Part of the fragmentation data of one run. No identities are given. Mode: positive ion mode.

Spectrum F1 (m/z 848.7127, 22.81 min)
strong (>30%): 247.0576 173.0208
medium (5-30%): 249.2325 247.0826 198.9747 98.9848
weak (<5%): 819.4498 712.6259 638.3051 594.6822 443.7456 325.8372 301.0611 196.9275

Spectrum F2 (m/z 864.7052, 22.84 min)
strong (>30%): 247.0577 173.0210
medium (5-30%): 98.9845

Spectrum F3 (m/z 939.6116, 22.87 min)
strong (>30%): 939.6155
medium (5-30%): 322.9602 304.9505 197.2505 110.8547
weak (<5%): 712.7572 527.9943 443.8703 443.6837 443.4417 386.4343 333.0799 256.8218 196.9786 131.9747

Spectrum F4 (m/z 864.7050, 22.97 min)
strong (>30%): 247.0578 173.0211
medium (5-30%): 98.9846

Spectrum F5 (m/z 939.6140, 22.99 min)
strong (>30%): 939.6152
medium (5-30%): 322.9608 304.9493
weak (<5%): 712.0883 406.4370 354.0086 280.1338 132.0314 131.9938 131.9254 90.0191 86.9261 72.0823

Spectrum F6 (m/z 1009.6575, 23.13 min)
strong (>30%): 1009.6584 292.9574
medium (5-30%): 534.1321 452.0610 443.1512 355.6586 292.9851 211.2276 197.1640 154.1342 110.8982 108.9907 101.8518 70.9608 70.9315
weak (<5%): 110.9064

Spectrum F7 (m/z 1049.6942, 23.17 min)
strong (>30%): 1049.6985 707.3657
medium (5-30%): 997.8772 521.3395 288.9846 270.9754
weak (<5%): 712.6991 440.9383 169.2066

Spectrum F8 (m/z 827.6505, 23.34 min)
strong (>30%): 827.6489
medium (5-30%): 673.6472 549.3525 195.0030
weak (<5%): 569.4243 460.7085 457.3049 378.0205 355.8428 209.2116 197.0375 176.9924 141.1849 136.9359 131.9283 131.8909 109.0890

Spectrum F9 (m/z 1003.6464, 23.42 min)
strong (>30%): 1003.6457
medium (5-30%): 828.5441 781.6226 699.5745 638.8929 638.5557 638.1174 502.0141 322.9592 304.9493 197.1572 197.0235 196.9658 185.1925 101.1329 95.0228 70.9722
weak (<5%): 70.9493

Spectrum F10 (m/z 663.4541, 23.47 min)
strong (>30%): 663.4537 607.3912 551.3277 495.2654
medium (5-30%): 439.2049
weak (<5%): 498.3723 167.2073

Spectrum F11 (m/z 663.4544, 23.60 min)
strong (>30%): 663.4542 607.3906 551.3285 495.2653
medium (5-30%): 439.2023
weak (<5%): 639.0393 551.2477 309.1475

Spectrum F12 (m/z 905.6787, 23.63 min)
strong (>30%): 429.0883 359.0282 355.0696 299.0617 239.0947
medium (5-30%): 503.1100 418.9945 415.0367 344.9762 295.1016 285.0085 225.0428 221.0839 167.0554 149.0449 91.0578 73.0471
weak (<5%): 489.0538 429.1475 373.0796 281.0500

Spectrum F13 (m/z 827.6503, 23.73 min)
strong (>30%): 827.6493 549.3530
medium (5-30%): 673.6455 457.3050 395.3492 195.0031 176.9924

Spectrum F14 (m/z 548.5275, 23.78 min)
strong (>30%): 419.3517 167.0703 149.0597 107.0495
medium (5-30%): 475.4142 163.1117 57.0707
weak (<5%): 548.5276 71.0863

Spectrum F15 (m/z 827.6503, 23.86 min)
strong (>30%): 827.6507 549.3527
medium (5-30%): 457.3068 395.3513 195.0030 176.9920
weak (<5%): 475.3154

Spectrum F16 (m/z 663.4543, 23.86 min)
strong (>30%): 663.4548 607.3903 551.3286 495.2657
medium (5-30%): 439.2026

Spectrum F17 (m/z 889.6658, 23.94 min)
strong (>30%): 889.6664 269.0396
medium (5-30%): 547.3385 269.0683 176.9923
weak (<5%): 712.7740 611.3660 196.8677 195.0037

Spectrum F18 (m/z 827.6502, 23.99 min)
strong (>30%): 827.6511 549.3529
medium (5-30%): 457.3058 395.3507 176.9927

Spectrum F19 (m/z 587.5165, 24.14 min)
strong (>30%): 587.5166
medium (5-30%): 552.5065 314.2767 313.2732
weak (<5%): 443.4543 443.2440 443.0215 360.6513 239.0891 204.9379 197.0751 140.9162 131.9178 122.9151 57.0705

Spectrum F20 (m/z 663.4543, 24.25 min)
strong (>30%): 663.4533 607.3904 551.3287 495.2659
medium (5-30%): 607.2921 439.2059
weak (<5%): 638.5456 638.1579 57.0708

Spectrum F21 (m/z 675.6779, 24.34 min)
strong (>30%): 338.3414
medium (5-30%): 672.2318 443.4437 443.2090 321.3158 197.1192 131.9775 97.1018 81.0709
weak (<5%): 432.5173 303.3037 111.1176 69.0358 64.9695

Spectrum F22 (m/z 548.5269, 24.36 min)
strong (>30%): 419.3516 167.0703 149.0597 107.0494
medium (5-30%): 548.5262 475.4145 205.1224 163.1116 57.0707
weak (<5%): 71.0861

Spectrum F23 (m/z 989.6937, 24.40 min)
strong (>30%): 989.6909
medium (5-30%): 741.7134 712.7557 443.6655 288.9845 270.9746 197.0540
weak (<5%): 637.4237 363.3185 340.7231 325.9193 273.1436 248.9688 213.8884 196.9764 148.0355 131.9386 107.1127

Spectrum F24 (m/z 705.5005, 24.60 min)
strong (>30%): 705.4995
medium (5-30%): 638.8323 635.2016 579.3624 453.2188 327.0787 233.9313 180.9275 156.9701 71.0863
weak (<5%): 292.9445

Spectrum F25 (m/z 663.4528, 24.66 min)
strong (>30%): 663.4523 607.3912 551.3282 495.2654
medium (5-30%): 439.2041 197.1110 70.9410
weak (<5%): 657.3754 443.8842 249.3038 249.2012 198.2424 197.0432 166.9192 164.0889 134.0347

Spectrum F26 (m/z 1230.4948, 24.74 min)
strong (>30%): 845.6297 807.6897
medium (5-30%): 1191.4264 999.6311 997.7255 941.3785 847.6335 846.6287 808.6793 790.6044 789.6026 719.8575 654.6844 538.9766 389.9650 149.0679 85.1018
weak (<5%): 95.9137

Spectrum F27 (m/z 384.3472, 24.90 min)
strong (>30%): 338.3414
medium (5-30%): 338.3826 321.3148 303.3041 97.1017
weak (<5%): 83.0862

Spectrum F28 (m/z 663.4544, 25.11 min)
strong (>30%): 663.4520 607.3909 551.3288 495.2662
medium (5-30%): 495.3394 439.2039 237.0801
weak (<5%): 299.0618

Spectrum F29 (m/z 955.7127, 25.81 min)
strong (>30%): 955.7135 613.3835
medium (5-30%): 849.1569 795.3647 768.4097 521.3328 459.3794 325.8990 289.7331 288.1113 285.3099 244.0256 195.0029 176.9924 131.9694 131.8974
weak (<5%): 273.3233

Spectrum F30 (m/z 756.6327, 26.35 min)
strong (>30%): 676.6661 638.5401
medium (5-30%): 557.0638 318.8649 197.0780 131.8836 130.9266 71.0361 70.9736

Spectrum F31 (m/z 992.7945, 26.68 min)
strong (>30%): 714.4131 713.4083 288.9848 270.9744
medium (5-30%): 712.8871 638.5794 631.2547 459.9195 442.9751 326.1676 249.2861 136.9678 131.9645 110.8528 94.9978 89.9287

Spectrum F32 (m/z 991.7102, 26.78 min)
strong (>30%): 991.7092
medium (5-30%): 713.4139 643.3383 288.9859 270.9751
weak (<5%): 754.8139 734.4926 393.1741 326.0548 209.0194 197.1144 196.9176

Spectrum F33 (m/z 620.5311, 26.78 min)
strong (>30%): 620.5289
medium (5-30%): 248.9929 232.0009 197.2257 187.0368 169.0265 155.0112 113.0001 98.9843
weak (<5%): 427.9297 366.9450 325.9708

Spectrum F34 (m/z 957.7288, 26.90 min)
strong (>30%): 957.7285
medium (5-30%): 803.7321 521.3384 195.0028
weak (<5%): 723.6285 712.8961 443.2163 337.3291 234.7648 197.1802 176.9917

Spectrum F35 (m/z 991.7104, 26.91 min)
strong (>30%): 991.7094
medium (5-30%): 713.4100 712.9155 643.3327 288.9855 270.9745
weak (<5%): 799.0189 743.7217 676.9011 527.3893 428.5259 325.7811 230.7633 209.0174 75.0811 70.9324

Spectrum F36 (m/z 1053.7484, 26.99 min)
strong (>30%): 1053.7461
medium (5-30%): 899.7398 349.0074 330.9957
weak (<5%): 913.7054 901.2756 197.1296 196.9966 168.1884 110.8979

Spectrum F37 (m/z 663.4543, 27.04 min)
strong (>30%): 663.4529 607.3913 551.3277 495.2654
medium (5-30%): 439.2028 57.0708
weak (<5%): 495.3387

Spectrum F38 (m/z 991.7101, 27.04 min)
strong (>30%): 991.7092
medium (5-30%): 713.4102 643.3323 288.9843 270.9744
weak (<5%): 525.3743 443.3651 434.2906 325.8517 249.2660 209.0175 197.1531 150.9553 131.9157

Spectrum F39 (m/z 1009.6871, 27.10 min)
strong (>30%): 1009.6908
medium (5-30%): 322.9603 304.9496
weak (<5%): 997.2598 953.6566 646.2322 637.9208 443.6856 286.9401 254.1146 70.9623

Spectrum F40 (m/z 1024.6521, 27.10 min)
strong (>30%): 1024.6589 320.9225
medium (5-30%): 712.9078 663.2831 622.8253 618.2354 604.8155 600.2280 417.0210 338.9315 335.9101 321.9293 319.9169 303.9188 302.9090
weak (<5%): 672.2844 627.1516 533.9323 455.5222 433.6772 346.0724 333.9274 325.9871 253.8670 166.9390 131.8643 85.1018 71.0054

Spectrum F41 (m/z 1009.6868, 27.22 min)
strong (>30%): 1009.6904
medium (5-30%): 322.9602 304.9499
weak (<5%): 998.7878 997.1599 953.6580 712.3248 443.4347 325.9165 325.3460 319.9052 286.9389 266.9343 203.0735 197.2147 197.0472 181.8873

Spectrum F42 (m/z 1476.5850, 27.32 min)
strong (>30%): 1257.6851 1009.6983 971.7413 534.9239 248.9918
medium (5-30%): 1258.6704 1239.6426 1226.6461 1225.6522 1010.6901 992.6780 991.6758 977.6575 972.7362 954.7274 953.7236 939.7184 443.3118 396.1091 373.9715 322.9586 307.1450 304.9488 274.3293 192.8962 169.0265 112.9997 111.1171

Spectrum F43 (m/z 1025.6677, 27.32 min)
strong (>30%): 1025.6602 320.9226
medium (5-30%): 712.9713 618.2265 601.2316 600.2288 335.9088 326.0403 303.9190
weak (<5%): 547.5233 359.6784 253.7435 199.8094 176.0040 110.9114 71.0861

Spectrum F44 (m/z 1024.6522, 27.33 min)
strong (>30%): 1024.6561 320.9224
medium (5-30%): 622.8284 618.2391 600.2277 335.9100 321.9303 303.9186
weak (<5%): 997.0634 621.8107 530.9423 338.9329 333.9323 332.9478 325.8744 319.9216 197.0268 131.8912 110.9079 110.8495 85.1020 71.0864

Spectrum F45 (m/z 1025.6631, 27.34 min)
strong (>30%): 1025.6614 320.9235
medium (5-30%): 997.9498 638.6540 604.8146 601.2330 600.2269 338.9352 321.9285 303.9195
weak (<5%): 131.8958 95.9820

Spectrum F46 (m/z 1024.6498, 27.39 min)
strong (>30%): 1024.6562 320.9222 303.9192
medium (5-30%): 712.2401 622.8293 621.8185 618.2357 600.2285 443.7369 374.4436 338.9327 335.9107 333.9294 321.9300 110.9221
weak (<5%): 682.5684 249.0579

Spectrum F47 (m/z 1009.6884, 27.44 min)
strong (>30%): 1009.6905
medium (5-30%): 322.9608 304.9497
weak (<5%): 953.6635 712.8219 648.3181 639.3673 636.9520 555.3473 443.6798 336.9716 325.7552 304.9833 303.6766 297.9695 286.9424 266.9343 248.9247 114.0719

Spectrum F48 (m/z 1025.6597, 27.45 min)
strong (>30%): 1025.6626
medium (5-30%): 622.8275 619.2356 601.2257 600.2240 443.5390 338.9351 335.9099 325.8351 321.9268 320.9229 303.9193 197.2201 131.9637 129.0050
weak (<5%): 403.0002 333.7029 288.0467 108.9154

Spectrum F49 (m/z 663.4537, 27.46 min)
strong (>30%): 663.4534 607.3901 551.3288 495.2656
medium (5-30%): 645.0975 525.5859 439.2016 436.0690 377.2402 338.1170 325.8276 260.9115 229.9483 217.2413 132.0766 132.0021 131.9279 78.8864 56.0766

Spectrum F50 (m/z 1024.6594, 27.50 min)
strong (>30%): 1024.6603 320.9211
medium (5-30%): 712.7746 663.2787 622.8296 618.2371 600.2185 338.9326 335.9086 321.9294 303.9204
weak (<5%): 631.3453 532.3044 475.4351 454.3607 260.0968 235.2500 182.8490 131.9940

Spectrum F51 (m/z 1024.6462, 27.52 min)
strong (>30%): 1024.6580 320.9223
medium (5-30%): 712.8842 663.2732 622.8264 618.2374 604.8160 600.2281 402.9984 338.9323 335.9095 333.9305 321.9292 303.9192
weak (<5%): 1001.1561 998.8094 708.1376 549.5315 302.9085 85.1019

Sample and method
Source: Natronolimnobius baerhuensis
Acquired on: Q Exactive
Strain: JCM 12253
Material: archaeal cells, intact polar lipids
Title: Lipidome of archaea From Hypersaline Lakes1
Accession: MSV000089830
